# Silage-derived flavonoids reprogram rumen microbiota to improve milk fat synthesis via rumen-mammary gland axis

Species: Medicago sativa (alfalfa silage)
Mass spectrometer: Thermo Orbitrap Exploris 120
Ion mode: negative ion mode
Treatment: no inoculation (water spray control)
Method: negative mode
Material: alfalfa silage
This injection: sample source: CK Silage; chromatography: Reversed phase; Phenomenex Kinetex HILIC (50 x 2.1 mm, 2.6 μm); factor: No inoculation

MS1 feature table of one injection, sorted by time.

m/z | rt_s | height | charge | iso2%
303.988 | 30 | 1.8e6 | - | -
112.985 | 30 | 1.6e6 | - | -
170.023 | 30 | 1.4e6 | - | -
215.055 | 30 | 1.3e6 | - | -
243.967 | 31 | 1.5e6 | - | -
238.035 | 31 | 1.2e6 | - | -
346.160 | 31 | 1.0e6 | - | -
271.057 | 31 | 9.9e5 | - | -
156.066 | 31 | 5.4e6 | - | -
198.076 | 31 | 1.4e6 | - | -
382.080 | 31 | 1.3e6 | - | -
284.098 | 31 | 1.1e6 | - | -
202.071 | 32 | 2.9e6 | - | -
310.176 | 32 | 2.6e6 | 1 | -
293.149 | 32 | 1.1e6 | - | -
89.027 | 32 | 6.9e6 | - | -
159.065 | 32 | 2.0e6 | - | -
340.102 | 33 | 4.4e6 | 1 | -
323.133 | 33 | 2.3e6 | - | -
277.118 | 33 | 2.1e6 | - | -
321.071 | 34 | 2.9e6 | 1 | -
223.081 | 34 | 1.5e6 | - | -
189.076 | 34 | 1.0e6 | - | -
289.053 | 35 | 1.5e6 | - | -
213.076 | 35 | 4.2e6 | 1 | -
257.027 | 35 | 2.8e6 | 1 | -
117.014 | 35 | 2.6e6 | - | -
229.032 | 35 | 9.7e5 | - | -
180.066 | 37 | 3.1e6 | - | -
279.134 | 37 | 1.5e6 | - | -
443.102 | 37 | 1.2e6 | - | -
231.134 | 37 | 1.1e6 | - | -
532.175 | 37 | 9.5e5 | - | -
329.149 | 37 | 7.6e6 | 1 | -
291.107 | 37 | 6.8e6 | 1 | 23
274.092 | 37 | 6.3e6 | 1 | -
340.186 | 37 | 6.0e6 | 1 | -
312.155 | 37 | 5.9e6 | - | -
322.140 | 37 | 5.2e6 | 1 | -
147.044 | 37 | 5.0e6 | 1 | -
340.150 | 37 | 4.7e6 | - | -
268.129 | 37 | 4.5e6 | 1 | -
219.076 | 37 | 4.0e6 | 1 | -
214.071 | 37 | 3.8e6 | 1 | -
186.040 | 37 | 3.5e6 | - | -
282.145 | 37 | 3.2e6 | - | -
298.139 | 37 | 3.1e6 | - | -
181.097 | 37 | 2.8e6 | - | -
211.071 | 37 | 2.6e6 | - | -
432.233 | 37 | 2.5e6 | - | -
236.095 | 37 | 2.5e6 | 1 | -
312.108 | 37 | 2.4e6 | - | -
215.055 | 37 | 2.3e6 | - | -
286.176 | 37 | 2.2e6 | - | -
427.254 | 37 | 2.2e6 | - | -
367.123 | 37 | 2.1e6 | - | -
368.155 | 37 | 2.0e6 | - | -
288.155 | 37 | 2.0e6 | - | -
120.012 | 37 | 1.9e6 | - | -
279.097 | 37 | 1.9e6 | - | -
326.123 | 37 | 1.8e6 | - | -
340.125 | 37 | 1.8e6 | - | -
330.202 | 37 | 1.7e6 | - | -
258.145 | 37 | 1.7e6 | - | -
328.150 | 37 | 1.7e6 | - | -
145.050 | 37 | 1.6e6 | - | -
344.181 | 37 | 1.6e6 | - | -
244.129 | 37 | 1.4e6 | - | -
187.060 | 37 | 1.4e6 | - | -
230.012 | 37 | 1.4e6 | - | -
250.057 | 37 | 1.4e6 | - | -
254.079 | 37 | 1.3e6 | - | -
337.113 | 37 | 1.3e6 | - | -
336.129 | 37 | 1.2e6 | - | -
255.097 | 37 | 1.2e6 | - | -
342.166 | 37 | 1.2e6 | - | -
244.082 | 37 | 1.1e6 | - | -
345.165 | 37 | 1.1e6 | - | -
422.156 | 37 | 1.1e6 | - | -
196.061 | 37 | 1.0e6 | - | -
449.202 | 37 | 1.0e6 | - | -
257.113 | 37 | 1.0e6 | - | -
284.160 | 37 | 1.0e6 | - | -
232.081 | 37 | 1.0e6 | - | -
251.103 | 37 | 9.9e5 | - | -
287.123 | 37 | 9.8e5 | - | -
358.149 | 38 | 5.7e6 | 1 | -
217.061 | 38 | 4.0e6 | - | -
293.149 | 38 | 3.4e6 | 1 | -
356.145 | 38 | 3.3e6 | - | -
396.125 | 38 | 2.9e6 | - | -
727.191 | 38 | 2.5e6 | 1 | -
316.150 | 38 | 2.4e6 | - | -
284.124 | 38 | 2.2e6 | - | -
320.134 | 38 | 2.1e6 | - | -
351.130 | 38 | 2.0e6 | - | -
233.066 | 38 | 2.0e6 | - | -
144.066 | 38 | 1.9e6 | - | -
197.045 | 38 | 1.9e6 | - | -
273.108 | 38 | 1.6e6 | - | -
349.092 | 38 | 1.5e6 | - | -
371.096 | 38 | 1.4e6 | - | -
143.034 | 38 | 1.2e6 | - | -
280.118 | 38 | 1.2e6 | - | -
115.040 | 38 | 1.0e6 | - | -
165.055 | 38 | 9.9e5 | - | -
261.051 | 38 | 9.8e5 | - | -
314.134 | 38 | 9.6e5 | - | -
359.123 | 38 | 9.6e5 | - | -
206.085 | 38 | 6.2e6 | 1 | -
156.066 | 38 | 5.8e6 | 1 | -
235.071 | 38 | 4.9e6 | - | -
395.027 | 38 | 3.7e6 | 1 | -
221.092 | 38 | 3.2e6 | - | -
296.113 | 38 | 3.0e6 | - | -
202.071 | 38 | 2.6e6 | - | -
519.181 | 38 | 2.1e6 | - | -
175.060 | 38 | 1.6e6 | - | -
354.118 | 38 | 1.6e6 | - | -
235.108 | 38 | 1.4e6 | - | -
383.118 | 38 | 1.2e6 | - | -
231.086 | 38 | 1.1e6 | - | -
193.054 | 38 | 9.8e5 | - | -
203.055 | 38 | 9.6e5 | - | -
230.045 | 39 | 1.7e6 | - | -
143.071 | 39 | 6.9e6 | - | -
198.076 | 39 | 2.1e6 | - | -
436.174 | 39 | 1.5e6 | - | -
238.035 | 39 | 1.4e6 | - | -
197.010 | 39 | 1.1e6 | - | -
346.160 | 39 | 1.1e6 | - | -
176.038 | 39 | 2.4e6 | - | -
189.040 | 39 | 1.3e6 | - | -
158.082 | 40 | 5.6e6 | 1 | -
214.107 | 40 | 9.6e5 | - | -
183.113 | 40 | 1.3e6 | - | -
277.118 | 41 | 3.8e6 | - | -
322.095 | 41 | 1.4e6 | - | -
278.105 | 41 | 4.0e6 | - | -
340.102 | 41 | 3.7e6 | 1 | -
353.097 | 41 | 3.4e6 | 1 | -
285.061 | 41 | 1.6e6 | - | -
341.086 | 41 | 1.5e6 | - | -
313.056 | 41 | 1.3e6 | - | -
221.102 | 42 | 2.6e6 | - | -
343.069 | 42 | 2.3e6 | 1 | -
386.999 | 42 | 1.1e6 | - | -
259.118 | 42 | 1.0e6 | - | -
302.134 | 42 | 3.5e6 | 1 | -
237.079 | 42 | 1.7e6 | - | -
316.103 | 42 | 1.1e6 | - | -
259.074 | 42 | 9.8e5 | - | -
89.028 | 43 | 3.3e6 | - | -
330.166 | 43 | 1.1e6 | - | -
175.097 | 44 | 1.7e6 | - | -
291.098 | 44 | 5.1e6 | 1 | -
149.027 | 44 | 2.3e6 | - | -
356.145 | 44 | 1.3e6 | - | -
261.006 | 44 | 1.3e6 | - | -
379.033 | 45 | 1.1e6 | - | -
220.064 | 45 | 1.8e6 | - | -
287.066 | 46 | 2.4e6 | 1 | -
138.019 | 46 | 1.2e6 | - | -
324.192 | 46 | 7.0e6 | 1 | -
279.084 | 46 | 1.5e6 | - | -
275.124 | 46 | 1.0e6 | - | -
351.129 | 47 | 1.4e6 | 1 | -
305.159 | 47 | 1.2e6 | - | -
253.034 | 47 | 1.6e6 | - | -
169.991 | 48 | 1.1e6 | - | -
192.049 | 48 | 9.7e5 | - | -
222.076 | 48 | 3.3e6 | - | -
243.170 | 48 | 1.3e6 | 1 | -
96.969 | 48 | 1.7e6 | - | -
229.071 | 49 | 1.3e6 | - | -
307.056 | 49 | 1.2e6 | - | -
184.061 | 49 | 3.3e6 | 1 | -
230.048 | 50 | 2.0e6 | - | -
152.011 | 51 | 4.6e6 | - | -
248.059 | 51 | 3.5e6 | - | -
355.066 | 51 | 3.0e6 | 1 | -
195.065 | 51 | 1.5e6 | - | -
109.029 | 51 | 1.4e6 | - | -
252.087 | 51 | 1.2e6 | - | -
238.069 | 51 | 1.5e6 | - | -
151.003 | 51 | 1.1e6 | - | -
374.170 | 52 | 2.0e6 | 1 | -
261.087 | 53 | 8.0e6 | 1 | -
727.192 | 53 | 1.2e6 | - | -
303.119 | 53 | 1.9e6 | 1 | -
217.107 | 53 | 1.8e6 | - | -
259.129 | 54 | 7.1e6 | 1 | -
397.160 | 55 | 1.6e6 | - | -
280.081 | 55 | 1.3e6 | - | -
203.092 | 57 | 1.7e6 | - | -
453.210 | 57 | 2.0e6 | - | -
169.013 | 58 | 4.6e6 | 1 | -
357.084 | 58 | 3.0e6 | 1 | -
431.228 | 59 | 1.2e6 | - | -
287.066 | 59 | 1.4e6 | 1 | -
239.058 | 59 | 1.4e6 | - | -
323.030 | 59 | 1.4e6 | - | -
445.127 | 60 | 2.3e6 | - | -
315.095 | 60 | 3.0e6 | - | -
204.079 | 60 | 1.5e6 | - | -
655.224 | 60 | 1.5e6 | 1 | -
665.179 | 61 | 1.0e6 | 1 | 35
261.040 | 61 | 3.0e6 | 1 | 34
255.053 | 61 | 2.7e6 | 1 | -
521.124 | 61 | 2.6e6 | 1 | -
220.064 | 63 | 6.5e6 | - | -
293.113 | 63 | 5.8e6 | 1 | -
317.134 | 63 | 1.6e6 | 1 | -
181.013 | 64 | 1.1e6 | - | -
285.084 | 65 | 1.8e6 | 1 | -
198.032 | 65 | 2.4e6 | 1 | -
307.102 | 66 | 2.7e6 | 1 | -
114.056 | 67 | 6.8e6 | - | -
291.061 | 67 | 2.0e6 | 1 | -
145.050 | 67 | 1.4e6 | - | -
388.171 | 67 | 1.2e6 | 1 | -
89.021 | 68 | 1.5e6 | - | -
333.118 | 68 | 1.1e6 | 1 | -
89.020 | 70 | 1.4e6 | - | -
252.087 | 70 | 3.4e6 | - | -
265.032 | 72 | 1.0e6 | 1 | -
211.060 | 72 | 2.3e6 | - | -
89.021 | 77 | 1.1e6 | - | -
161.081 | 77 | 1.6e6 | 1 | -
131.071 | 80 | 3.3e6 | - | -
202.977 | 80 | 1.1e6 | - | -
183.029 | 82 | 1.5e6 | - | -
89.021 | 83 | 9.9e5 | - | -
75.008 | 84 | 1.8e6 | - | -
201.037 | 85 | 2.4e6 | - | -
189.095 | 85 | 1.4e6 | 1 | -
369.081 | 95 | 2.2e6 | - | -
141.016 | 96 | 4.4e6 | - | -
151.039 | 96 | 1.2e6 | - | -
174.001 | 97 | 1.3e6 | - | -
263.139 | 97 | 1.2e6 | 1 | -
171.027 | 100 | 1.7e6 | - | -
116.928 | 103 | 7.1e6 | - | -
109.029 | 106 | 2.8e6 | - | -
417.102 | 106 | 2.3e6 | 1 | -
129.055 | 108 | 5.7e6 | - | -
96.960 | 108 | 7.4e6 | - | -
114.056 | 108 | 3.8e6 | - | -
141.016 | 111 | 4.7e6 | - | -
141.016 | 118 | 4.3e6 | - | -
87.045 | 124 | 6.6e6 | 1 | -
146.965 | 124 | 1.1e6 | - | -
141.016 | 130 | 4.5e6 | - | -
232.974 | 130 | 1.1e6 | - | -
150.055 | 133 | 1.2e6 | - | -
302.103 | 133 | 1.7e6 | 1 | 5
123.045 | 136 | 1.4e6 | - | -
133.069 | 136 | 1.0e6 | - | -
96.960 | 139 | 5.3e6 | - | -
302.150 | 139 | 2.4e6 | - | -
258.037 | 139 | 1.7e6 | - | -
138.055 | 140 | 3.2e6 | 1 | -
245.092 | 140 | 2.4e6 | - | -
355.066 | 140 | 1.5e6 | 1 | -
175.097 | 140 | 1.1e6 | - | -
298.140 | 140 | 1.1e6 | - | -
695.255 | 141 | 3.5e6 | 1 | 9
324.192 | 141 | 3.2e6 | 1 | -
362.144 | 141 | 1.3e6 | 1 | -
227.053 | 142 | 2.2e6 | - | -
217.107 | 142 | 1.0e6 | - | -
406.164 | 143 | 3.3e6 | 1 | -
291.137 | 143 | 1.1e6 | 1 | -
257.063 | 143 | 1.0e6 | - | -
178.087 | 143 | 1.0e6 | - | -
313.089 | 143 | 9.9e5 | - | -
137.060 | 143 | 2.6e6 | 1 | -
496.135 | 143 | 1.4e6 | - | -
369.081 | 144 | 7.1e6 | 1 | 6
351.118 | 144 | 4.4e6 | 1 | -
391.149 | 144 | 3.4e6 | 1 | -
203.055 | 144 | 1.6e6 | - | -
272.113 | 144 | 1.3e6 | - | -
303.180 | 144 | 1.7e6 | 1 | -
281.053 | 144 | 1.2e6 | - | -
439.159 | 145 | 5.4e6 | 1 | 5
243.170 | 145 | 1.8e6 | 1 | -
475.136 | 145 | 1.6e6 | 1 | 34
502.155 | 145 | 1.3e6 | 1 | -
266.066 | 145 | 1.3e6 | - | -
252.087 | 145 | 3.9e6 | - | -
211.028 | 145 | 1.9e6 | - | -
393.129 | 145 | 1.6e6 | 1 | -
453.150 | 145 | 1.1e6 | 1 | -
143.071 | 145 | 1.1e6 | - | -
277.155 | 145 | 1.0e6 | - | -
359.100 | 146 | 2.3e6 | 1 | -
121.029 | 146 | 1.4e6 | - | -
695.255 | 146 | 3.3e6 | 1 | 10
544.192 | 147 | 1.0e6 | - | -
293.099 | 147 | 9.9e5 | - | -
93.034 | 147 | 6.5e6 | - | -
319.118 | 147 | 5.5e6 | 1 | -
277.082 | 147 | 2.8e6 | - | -
271.097 | 147 | 2.5e6 | 1 | -
538.118 | 147 | 1.7e6 | 1 | -
305.159 | 147 | 1.1e6 | - | -
301.139 | 148 | 2.1e6 | 1 | -
178.050 | 148 | 1.1e6 | - | -
261.087 | 148 | 7.3e6 | 1 | -
223.135 | 148 | 3.7e6 | 1 | -
189.076 | 148 | 1.4e6 | - | -
491.139 | 149 | 6.7e6 | 1 | 7
711.249 | 149 | 2.5e6 | 1 | 11
293.123 | 149 | 1.7e6 | - | -
283.045 | 149 | 1.1e6 | - | -
286.129 | 149 | 1.1e6 | - | -
197.081 | 149 | 3.8e6 | 1 | -
259.128 | 149 | 1.4e6 | - | -
189.112 | 149 | 1.0e6 | - | -
307.056 | 149 | 9.8e5 | - | -
301.128 | 149 | 1.3e6 | - | -
151.039 | 150 | 3.6e6 | 1 | -
158.082 | 150 | 1.8e6 | - | -
215.011 | 150 | 1.6e6 | - | -
361.068 | 150 | 1.8e6 | 1 | 30
319.129 | 150 | 1.8e6 | 1 | -
107.050 | 150 | 1.6e6 | - | -
274.038 | 150 | 1.4e6 | - | -
399.092 | 150 | 1.1e6 | - | -
324.155 | 150 | 9.7e5 | - | -
333.191 | 151 | 1.7e6 | - | -
388.087 | 151 | 1.5e6 | - | -
295.003 | 151 | 1.3e6 | - | -
335.076 | 151 | 1.0e6 | - | -
87.008 | 151 | 4.7e6 | - | -
121.029 | 151 | 3.1e6 | - | -
307.102 | 151 | 2.6e6 | 1 | -
535.095 | 151 | 1.8e6 | 1 | -
178.087 | 151 | 1.8e6 | - | -
529.058 | 151 | 1.7e6 | 1 | -
201.076 | 151 | 9.9e5 | - | -
415.123 | 151 | 9.8e5 | - | -
407.133 | 151 | 7.1e6 | 1 | -
563.160 | 151 | 6.0e6 | 1 | -
103.003 | 151 | 5.5e6 | - | -
431.118 | 151 | 3.2e6 | 1 | -
135.045 | 151 | 2.8e6 | - | -
429.232 | 151 | 2.2e6 | 1 | -
261.077 | 151 | 1.9e6 | - | -
348.166 | 151 | 1.0e6 | - | -
501.197 | 152 | 1.2e6 | - | -
513.113 | 152 | 2.2e6 | 1 | -
373.024 | 152 | 1.2e6 | - | -
519.150 | 153 | 4.2e6 | 1 | -
171.092 | 153 | 2.7e6 | - | -
300.108 | 153 | 2.3e6 | - | -
561.144 | 153 | 2.3e6 | 1 | -
401.110 | 153 | 2.1e6 | 1 | -
360.128 | 153 | 2.1e6 | - | -
246.097 | 153 | 1.1e6 | - | -
541.132 | 153 | 9.8e5 | 1 | -
295.045 | 153 | 1.3e6 | - | -
331.175 | 153 | 1.2e6 | - | -
169.076 | 153 | 1.2e6 | - | -
279.098 | 153 | 1.1e6 | - | -
349.102 | 153 | 1.6e6 | - | -
315.074 | 153 | 1.4e6 | - | -
538.118 | 153 | 1.3e6 | 1 | -
236.092 | 153 | 1.3e6 | - | -
627.287 | 153 | 1.0e6 | - | -
211.024 | 153 | 9.8e5 | - | -
797.332 | 154 | 3.3e6 | 1 | 12
791.295 | 154 | 2.2e6 | 1 | -
278.066 | 154 | 1.6e6 | - | -
597.274 | 154 | 7.9e6 | 1 | 9
333.108 | 154 | 6.3e6 | 1 | -
573.230 | 154 | 3.7e6 | 1 | 33
341.086 | 154 | 3.2e6 | - | -
625.213 | 154 | 2.7e6 | 1 | -
537.253 | 154 | 2.4e6 | 1 | -
439.159 | 154 | 1.4e6 | 1 | -
271.108 | 154 | 1.4e6 | - | -
602.197 | 154 | 1.3e6 | - | -
774.316 | 154 | 1.2e6 | 1 | -
600.250 | 154 | 1.1e6 | 1 | -
669.331 | 154 | 1.0e6 | 1 | -
365.133 | 155 | 5.9e6 | 1 | -
510.150 | 155 | 3.9e6 | 1 | -
531.206 | 155 | 3.0e6 | 1 | -
259.154 | 155 | 2.6e6 | - | -
451.181 | 155 | 2.2e6 | 1 | -
788.332 | 155 | 1.7e6 | 1 | -
710.358 | 155 | 1.5e6 | 1 | -
616.213 | 155 | 1.3e6 | 1 | -
538.237 | 155 | 1.2e6 | - | -
514.181 | 155 | 9.9e5 | - | -
607.260 | 155 | 9.5e5 | - | -
136.040 | 155 | 4.5e6 | 1 | -
473.259 | 155 | 3.0e6 | 1 | -
